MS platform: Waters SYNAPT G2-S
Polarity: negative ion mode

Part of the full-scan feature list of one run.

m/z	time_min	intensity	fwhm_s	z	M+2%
427.856	0.24	2.8e2	23	-	-
161.927	0.51	1.7e2	20	-	-
164.926	0.57	6.4e2	12	-	-
154.062	0.70	2.2e3	13	-	-
145.062	0.70	1.5e3	29	-	-
112.052	0.70	5.4e2	29	-	-
117.019	0.76	2.0e3	12	-	-
146.045	0.76	9.3e2	12	-	-
142.051	0.85	2.0e3	13	-	-
143.035	0.85	1.8e3	12	-	-
141.019	0.85	1.8e3	13	-	-
119.035	0.85	1.7e3	20	-	-
115.003	0.85	1.7e3	17	-	-
124.007	0.85	1.3e3	17	-	-
216.034	0.85	1.3e3	17	-	-
287.044	0.85	1.2e3	24	-	-
243.062	0.91	2.5e3	17	-	-
134.895	0.91	1.8e3	17	-	-
202.073	0.91	1.3e3	17	-	-
254.856	0.91	7.6e2	20	-	-
238.985	0.91	5.4e2	28	-	-
363.879	0.99	2.5e3	12	-	-
341.898	0.99	2.3e3	15	-	-
258.991	0.99	1.4e3	24	-	-
151.026	0.99	1.4e3	20	-	-
326.939	0.99	1.1e3	15	-	-
199.941	0.99	1.0e3	20	-	-
148.040	1.04	2.4e3	20	-	-
280.989	1.04	1.0e3	15	-	-
270.960	1.04	6.0e2	33	-	-
180.912	1.04	4.5e2	45	-	-
338.087	1.10	2.1e3	25	-	-
343.028	1.10	1.8e3	24	-	-
354.933	1.10	1.7e3	20	-	-
408.998	1.10	1.5e3	16	-	-
188.057	1.10	1.5e3	24	-	-
213.001	1.10	1.4e3	20	-	-
292.958	1.10	1.3e3	17	-	-
248.968	1.10	1.1e3	23	-	-
160.062	1.10	9.2e2	12	-	-
370.906	1.10	6.0e2	17	-	-
418.987	1.10	5.0e2	20	-	-
440.011	1.18	2.1e3	12	-	-
359.098	1.18	1.5e3	13	-	-
381.048	1.18	1.1e3	13	-	-
327.085	1.18	8.9e2	16	-	-
187.024	1.18	7.0e2	25	-	-
115.040	1.18	5.8e2	16	-	-
401.979	1.18	3.6e2	28	-	-
396.054	1.18	3.4e2	25	-	-
418.109	1.24	2.2e3	16	-	-
168.030	1.24	2.1e3	25	-	-
117.019	1.24	1.8e3	23	-	-
157.014	1.24	1.5e3	16	-	-
291.017	1.24	1.2e3	16	-	-
127.051	1.24	8.6e2	45	-	-
440.091	1.24	7.8e2	20	-	-
245.093	1.24	6.8e2	20	-	-
325.017	1.24	3.6e2	16	-	-
475.037	1.24	3.2e2	32	-	-
191.002	1.32	2.2e3	21	-	-
343.066	1.32	1.8e3	28	-	-
154.062	1.32	1.6e3	12	-	-
245.114	1.32	1.4e3	16	-	-
329.087	1.32	1.3e3	28	-	-
314.943	1.32	1.2e3	16	-	-
323.038	1.32	9.2e2	16	-	-
290.088	1.32	6.5e2	25	-	-
190.012	1.32	5.5e2	16	-	-
172.061	1.32	5.0e2	28	-	-
289.086	1.32	3.6e2	28	-	-
289.055	1.38	2.2e3	16	-	-
234.002	1.38	2.0e3	20	-	-
243.991	1.38	2.0e3	20	-	-
329.049	1.38	1.3e3	25	-	-
365.048	1.38	1.1e3	28	-	-
267.073	1.38	9.3e2	12	-	-
174.956	1.38	7.3e2	32	-	-
186.929	1.38	6.7e2	33	-	-
123.009	1.38	6.6e2	20	-	-
112.986	1.38	3.3e2	33	-	-
164.926	1.38	3.1e2	15	-	-
159.029	1.38	2.9e2	16	-	-
167.034	1.46	2.5e3	15	-	-
108.045	1.46	1.7e3	48	-	-
280.027	1.46	1.3e3	12	-	-
166.013	1.46	1.1e3	12	-	-
152.071	1.46	9.1e2	23	-	-
242.066	1.46	6.8e2	15	-	-
129.055	1.46	6.5e2	32	-	-
344.038	1.46	5.7e2	15	-	-
302.980	1.46	5.7e2	20	-	-
273.095	1.46	4.1e2	15	-	-
316.997	1.51	2.4e3	15	-	-
202.018	1.51	1.9e3	20	-	-
135.031	1.51	1.9e3	16	-	-
265.030	1.51	1.5e3	28	-	-
103.040	1.51	1.4e3	16	-	-
210.038	1.51	7.5e2	28	-	-
350.048	1.51	6.1e2	15	-	-
215.053	1.51	5.5e2	20	-	-
321.081	1.51	4.8e2	20	-	-
107.050	1.51	3.0e2	20	-	-
143.035	1.57	1.9e3	20	-	-
317.050	1.57	1.7e3	23	-	-
271.092	1.57	1.1e3	25	-	-
339.031	1.57	9.2e2	15	-	-
439.027	1.57	5.4e2	16	-	-
145.931	1.57	4.9e2	23	-	-
405.100	1.65	1.5e3	20	-	-
276.054	1.65	1.2e3	28	-	-
290.033	1.65	8.3e2	20	-	-
122.024	1.65	4.3e2	28	-	-
141.019	1.71	2.0e3	25	-	-
355.088	1.71	1.9e3	37	-	-
307.046	1.79	1.4e3	32	-	-
202.072	1.79	1.1e3	25	-	-
173.082	1.85	2.3e3	20	-	-
445.096	1.85	1.8e3	13	-	-
175.061	1.85	1.1e3	17	-	-
377.107	1.85	1.1e3	20	-	-
213.087	1.85	8.6e2	25	-	-
189.077	1.93	2.4e3	29	-	-
124.040	1.93	2.0e3	12	-	-
393.138	1.93	2.0e3	41	-	-
387.092	1.93	1.8e3	29	-	-
275.998	1.93	1.6e3	25	-	-
355.064	1.93	1.5e3	25	-	-
403.122	1.93	1.2e3	24	-	-
101.025	1.93	1.1e3	20	-	-
218.012	1.93	1.0e3	17	-	-
417.101	1.93	9.6e2	24	-	-
354.081	1.99	2.1e3	12	-	-
286.037	1.99	2.1e3	29	-	-
391.123	1.99	2.0e3	24	-	-
365.049	1.99	1.8e3	20	-	-
117.055	1.99	9.1e2	24	-	-
433.132	1.99	7.3e2	29	-	-
229.070	1.99	6.8e2	54	-	-
429.101	2.05	2.3e3	25	-	-
187.061	2.05	2.1e3	25	-	-
301.129	2.05	1.9e3	17	-	-
411.091	2.05	1.6e3	21	-	-
290.068	2.05	1.3e3	20	-	-
125.061	2.05	1.1e3	29	-	-
443.118	2.05	9.9e2	29	-	-
447.184	2.13	2.3e3	29	-	-
387.128	2.13	2.3e3	21	-	-
445.169	2.13	1.7e3	49	-	-
395.026	2.13	1.1e3	32	-	-
228.087	2.19	1.8e3	25	-	-
227.056	2.19	6.3e2	37	-	-
429.137	2.27	2.5e3	24	-	-
287.149	2.27	1.5e3	41	-	-
315.016	2.27	1.4e3	29	-	-
389.143	2.27	9.9e2	34	-	-
332.117	2.33	1.1e3	106	-	-
191.034	2.33	9.1e2	29	-	-
341.033	2.41	2.4e3	25	-	-
299.022	2.41	2.1e3	25	-	-
391.159	2.41	1.8e3	54	-	-
241.107	2.41	1.7e3	29	-	-
329.159	2.41	1.4e3	24	-	-
176.028	2.41	1.3e3	98	-	-
114.028	2.41	1.0e3	53	-	-
185.081	2.41	1.0e3	25	-	-
429.047	2.41	1.0e3	24	-	-
419.154	2.47	2.5e3	58	-	-
153.092	2.47	2.1e3	37	-	-
219.064	2.47	1.3e3	29	-	-
449.200	2.47	1.3e3	24	-	-
459.186	2.47	8.8e2	62	-	-
318.101	2.53	2.4e3	29	-	-
341.123	2.53	2.1e3	29	-	-
257.102	2.53	1.6e3	29	-	-
215.128	2.53	1.4e3	29	-	-
570.126	2.53	1.2e3	32	-	-
439.121	2.61	2.4e3	25	-	-
331.011	2.61	1.8e3	25	-	-
425.108	2.61	1.5e3	34	-	-
103.004	2.61	1.0e3	45	-	-
343.047	2.61	9.7e2	77	-	-
203.129	2.61	7.3e2	20	-	-
292.121	2.61	6.5e2	22	-	-
331.101	2.67	1.9e3	41	-	-
441.137	2.67	1.8e3	29	-	-
431.190	2.67	1.7e3	29	-	-
427.159	2.67	1.4e3	73	-	-
334.131	2.75	1.5e3	17	-	-
254.995	2.75	1.4e3	37	-	-
329.032	2.81	1.9e3	29	-	-
569.130	2.95	1.5e3	15	-	-
421.206	2.95	8.4e2	40	-	-
177.056	3.01	1.5e3	24	-	-
257.104	3.01	8.2e2	44	-	-
289.039	3.09	2.3e3	29	-	-
469.131	3.09	2.1e3	28	-	-
429.175	3.09	1.9e3	40	-	-
164.072	3.09	1.6e3	21	-	-
181.992	3.09	1.6e3	45	-	-
257.141	3.09	1.2e3	17	-	-
461.201	3.09	1.1e3	49	-	-
465.100	3.09	1.1e3	33	-	-
273.170	3.09	8.9e2	21	-	-
309.133	3.09	8.0e2	28	-	-
223.097	3.09	7.9e2	28	-	-
256.119	3.15	1.6e3	25	-	-
495.184	3.15	1.3e3	57	-	-
315.181	3.15	1.1e3	28	-	-
205.050	3.15	1.0e3	28	-	-
391.143	3.15	9.8e2	24	-	-
527.248	3.15	7.7e2	45	-	-
509.237	3.15	6.7e2	45	-	-
309.101	3.15	5.9e2	25	-	-
111.009	3.15	4.2e2	69	-	-
555.243	3.23	2.2e3	25	-	-
299.160	3.23	1.4e3	28	-	-
299.023	3.23	1.3e3	20	-	-
346.131	3.23	1.2e3	49	-	-
437.109	3.23	8.9e2	33	-	-
425.107	3.23	7.4e2	28	-	-
468.154	3.23	4.4e2	17	-	-
233.044	3.28	2.2e3	37	-	-
415.124	3.28	2.1e3	20	-	-
507.148	3.28	1.6e3	33	-	-
405.120	3.28	1.5e3	15	-	-
333.137	3.28	1.4e3	36	-	-
271.028	3.28	1.3e3	20	-	-
297.006	3.28	1.1e3	28	-	-
249.076	3.28	1.0e3	37	-	-
497.122	3.28	8.2e2	28	-	-
333.191	3.28	7.7e2	37	-	-
425.141	3.36	2.3e3	32	-	-
303.053	3.36	1.8e3	33	-	-
269.102	3.36	1.8e3	20	-	-
369.118	3.36	1.6e3	17	-	-
307.116	3.36	1.2e3	33	-	-
128.035	3.36	1.0e3	45	-	-
455.154	3.36	7.5e2	42	-	-
305.103	3.36	5.5e2	28	-	-
167.071	3.42	1.4e3	20	-	-
251.090	3.42	8.7e2	24	-	-
246.038	3.42	8.5e2	42	-	-
315.054	3.42	7.9e2	28	-	-
303.086	3.42	7.1e2	60	-	-
181.124	3.42	5.8e2	48	-	-
413.180	3.42	5.8e2	20	-	-
301.165	3.42	4.6e2	24	-	-
313.037	3.48	1.9e3	37	-	-
313.165	3.48	1.6e3	24	-	-
451.121	3.48	1.1e3	49	-	-
267.160	3.48	3.9e2	80	-	-
269.139	3.56	2.4e3	25	-	-
258.134	3.56	2.4e3	28	-	-
179.071	3.56	1.8e3	25	-	-
191.072	3.56	1.3e3	32	-	-
247.027	3.56	1.3e3	25	-	-
131.036	3.56	1.2e3	25	-	-
280.117	3.56	1.0e3	41	-	-
163.075	3.56	9.1e2	33	-	-
359.169	3.56	5.0e2	35	-	-
283.153	3.56	4.9e2	37	-	-
455.188	3.62	2.0e3	17	-	-
267.121	3.62	1.8e3	50	-	-
217.048	3.62	1.2e3	25	-	-
497.223	3.62	9.5e2	17	-	-
407.063	3.62	7.4e2	20	-	-
225.113	3.70	2.0e3	17	-	-
335.073	3.70	2.0e3	25	-	-
383.096	3.70	1.9e3	25	-	-
423.127	3.70	8.9e2	114	-	-
473.163	3.70	7.9e2	33	-	-
373.185	3.70	7.3e2	65	-	-
195.103	3.70	5.2e2	70	-	-
459.185	3.70	4.0e2	48	-	-
557.059	3.70	3.7e2	28	-	-
409.170	3.76	1.1e3	20	-	-
467.153	3.76	9.9e2	62	-	-
511.252	3.76	5.6e2	53	-	-
403.121	3.84	2.0e3	17	-	-
491.193	3.84	1.7e3	25	-	-
393.212	3.84	1.7e3	20	-	-
497.105	3.84	1.4e3	32	-	-
392.181	3.84	1.2e3	20	-	-
247.098	3.84	1.2e3	20	-	-
322.132	3.84	1.1e3	15	-	-
305.100	3.84	1.0e3	25	-	-
453.139	3.90	2.3e3	24	-	-
483.185	3.90	1.8e3	33	-	-
289.165	3.90	1.5e3	33	-	-
446.202	3.90	1.0e3	57	-	-
311.148	3.90	9.3e2	45	-	-
551.229	3.90	7.7e2	20	-	-
297.132	3.90	7.6e2	52	-	-
327.144	3.90	6.6e2	28	-	-
157.014	3.90	3.2e2	41	-	-
507.222	3.90	2.7e2	32	-	-
201.023	3.95	2.3e3	15	-	-
281.103	3.95	2.2e3	20	-	-
364.169	3.95	1.6e3	15	-	-
293.102	3.95	1.0e3	24	-	-
187.134	3.95	7.6e2	33	-	-
181.051	3.95	7.5e2	28	-	-
517.089	3.95	4.7e2	25	-	-
207.931	3.95	3.2e2	64	-	-
309.133	4.03	1.3e3	37	-	-
490.077	4.03	1.2e3	24	-	-
315.142	4.03	9.5e2	20	-	-
609.251	4.03	4.8e2	28	-	-
242.997	4.09	1.5e3	20	-	-
528.116	4.09	1.4e3	25	-	-
331.176	4.09	6.8e2	44	-	-
348.146	4.09	4.5e2	37	-	-
316.947	4.09	3.8e2	57	-	-
465.136	4.17	1.8e3	20	-	-
413.218	4.17	1.4e3	17	-	-
550.099	4.17	7.5e2	25	-	-
387.128	4.17	7.4e2	32	-	-
353.086	4.17	5.0e2	28	-	-
197.118	4.23	1.8e3	48	-	-
271.049	4.23	1.7e3	12	-	-
482.246	4.23	1.3e3	15	-	-
539.247	4.23	1.1e3	40	1	-
331.077	4.23	6.9e2	28	-	-
415.194	4.23	5.2e2	52	-	-
383.151	4.31	2.3e3	12	-	-
169.087	4.31	2.1e3	25	-	-
471.184	4.31	1.8e3	20	-	-
179.071	4.31	1.7e3	35	-	-
421.110	4.31	1.6e3	24	-	-
519.148	4.31	7.1e2	32	-	-
279.085	4.31	6.6e2	17	-	-
341.123	4.31	4.9e2	32	-	-
143.107	4.31	4.7e2	20	-	-
185.118	4.37	2.4e3	24	-	-
455.188	4.37	2.3e3	17	-	-
297.043	4.37	2.0e3	20	-	-
445.169	4.37	1.5e3	20	-	-
399.164	4.37	1.4e3	17	-	-
565.222	4.37	1.4e3	20	-	-
283.026	4.37	1.1e3	20	-	-
384.110	4.37	7.6e2	17	-	-
407.134	4.37	6.2e2	97	-	-
289.884	4.37	5.5e2	32	-	-
435.220	4.37	4.7e2	32	-	-
285.042	4.37	2.9e2	44	-	-
441.136	4.43	2.2e3	32	-	-
447.204	4.43	1.8e3	28	-	-
473.108	4.43	9.9e2	33	-	-
339.866	4.43	3.0e2	33	-	-
329.105	4.51	8.5e2	20	-	-
253.144	4.51	6.4e2	32	-	-
259.118	4.51	6.0e2	25	-	-
733.242	4.51	4.8e2	28	-	-
394.096	4.57	2.3e3	17	1	-
269.174	4.57	1.3e3	25	-	-
443.131	4.57	1.3e3	20	-	-
111.009	4.57	4.6e2	32	-	-
320.152	4.57	3.2e2	32	-	-
453.171	4.65	2.1e3	25	-	-
367.084	4.65	2.0e3	12	-	-
334.132	4.65	1.7e3	17	1	-
513.191	4.65	1.6e3	32	-	-
285.080	4.65	1.5e3	17	-	-
447.125	4.65	1.5e3	21	-	-
433.110	4.65	1.2e3	21	-	-
458.087	4.65	9.1e2	13	-	-
499.177	4.65	8.4e2	33	-	-
257.139	4.65	5.4e2	73	-	-
209.118	4.65	4.9e2	52	-	-
285.170	4.70	1.7e3	23	-	-
289.038	4.70	1.3e3	12	-	-
341.032	4.70	1.2e3	12	-	-
619.206	4.70	5.0e2	17	-	-
399.184	4.78	2.4e3	24	-	-
277.165	4.78	1.5e3	25	-	-
549.232	4.78	1.4e3	20	-	-
541.264	4.78	1.4e3	23	-	-
457.170	4.78	8.5e2	20	-	-
313.038	4.78	8.3e2	20	-	-
494.054	4.84	2.2e3	20	-	-
201.113	4.84	2.0e3	17	-	-
287.150	4.84	1.5e3	17	-	-
617.102	4.84	1.4e3	28	-	-
485.072	4.84	1.3e3	28	-	-
383.133	4.84	1.3e3	23	-	-
497.097	4.84	1.2e3	32	-	-
405.113	4.84	9.9e2	15	-	-
611.089	4.84	4.4e2	23	-	-
475.116	4.90	1.2e3	41	-	-
528.117	4.90	3.4e2	15	-	-
137.098	4.98	2.4e3	20	-	-
181.087	4.98	2.0e3	17	-	-
207.065	4.98	7.0e2	48	-	-
421.111	4.98	6.8e2	20	-	-
310.930	4.98	4.6e2	53	-	-
304.914	4.98	3.3e2	36	-	-
453.174	5.04	2.3e3	16	-	-
535.215	5.04	1.8e3	20	-	-
130.966	5.04	1.3e3	68	-	-
